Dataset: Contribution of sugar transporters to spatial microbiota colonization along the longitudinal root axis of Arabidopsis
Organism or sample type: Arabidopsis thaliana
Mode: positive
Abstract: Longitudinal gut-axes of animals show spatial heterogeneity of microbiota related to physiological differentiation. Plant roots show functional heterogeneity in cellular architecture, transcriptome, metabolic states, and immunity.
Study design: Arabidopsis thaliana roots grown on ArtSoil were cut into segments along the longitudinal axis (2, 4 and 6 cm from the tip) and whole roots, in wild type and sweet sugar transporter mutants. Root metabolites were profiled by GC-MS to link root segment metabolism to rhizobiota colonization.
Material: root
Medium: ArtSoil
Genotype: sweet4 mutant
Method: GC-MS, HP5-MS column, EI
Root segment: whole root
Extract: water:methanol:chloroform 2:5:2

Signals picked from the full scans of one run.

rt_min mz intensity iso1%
13.57 318.1 4.2e3 -
13.58 435.1 2.1e3 46
13.62 277.1 3.1e3 -
13.62 333.1 5.0e3 37
13.62 307.1 4.9e3 32
13.64 204.1 1.1e4 -
13.65 152.0 3.2e3 -
13.68 317.1 5.7e3 29
13.68 201.1 4.3e3 -
13.69 295.1 1.4e4 26
13.69 221.1 5.6e3 -
13.69 257.1 4.9e3 28
13.69 220.1 3.0e3 -
13.69 251.0 2.7e3 -
13.69 247.1 7.5e3 24
13.69 356.1 2.5e3 -
13.70 188.1 4.0e3 -
13.70 299.0 5.4e3 28
13.70 174.0 2.3e3 -
13.71 172.0 2.2e3 -
13.75 305.1 6.2e3 33
13.75 276.0 3.5e3 -
13.75 331.1 2.4e3 -
13.75 205.1 7.0e3 -
13.75 307.1 6.2e3 34
13.75 189.0 5.5e3 -
13.75 333.1 5.1e3 31
13.75 277.1 5.0e3 -
13.80 118.0 5.9e3 -
13.80 204.1 5.0e3 -
13.80 280.1 3.7e3 -
13.80 309.0 3.5e3 23
13.84 228.1 3.0e3 -
13.84 116.0 3.3e3 -
13.84 128.1 1.1e4 -
13.84 172.1 4.6e3 -
13.84 146.1 4.3e3 -
13.84 218.0 3.8e3 -
13.84 245.1 3.2e3 -
13.85 334.2 1.8e4 37
